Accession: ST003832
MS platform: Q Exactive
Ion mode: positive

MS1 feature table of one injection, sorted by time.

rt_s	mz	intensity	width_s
666	830.674	2.8e5	19
666	830.840	2.4e5	16
666	208.045	2.3e5	24
666	766.698	1.7e5	30
666	705.794	1.4e5	22
666	831.755	1.2e5	15
666	294.081	1.2e5	15
666	907.370	1.2e5	12
666	830.256	1.1e5	27
666	766.853	1.1e5	25
666	906.190	1.0e5	21
666	219.050	9.5e4	13
666	574.000	8.8e4	18
666	618.573	7.7e4	30
666	259.044	7.7e4	13
666	767.006	7.4e4	45
666	324.092	7.0e4	24
666	313.051	7.0e4	18
666	906.371	7.0e4	30
666	996.308	6.9e4	7
666	410.122	6.8e4	16
666	182.045	6.5e4	9
666	826.593	6.1e4	15
666	274.055	5.3e4	18
666	189.051	5.2e4	18
666	887.332	4.7e4	19
666	346.124	4.4e4	12
666	186.016	4.4e4	7
666	213.094	4.3e4	49
666	563.922	4.0e4	18
668	759.974	1.9e5	27
668	766.545	1.4e5	13
668	906.280	1.2e5	19
668	767.084	1.1e5	15
668	81.998	1.1e5	13
668	766.467	1.0e5	15
668	601.952	8.7e4	21
668	135.040	7.9e4	30
668	767.775	7.8e4	28
668	124.024	5.0e4	19
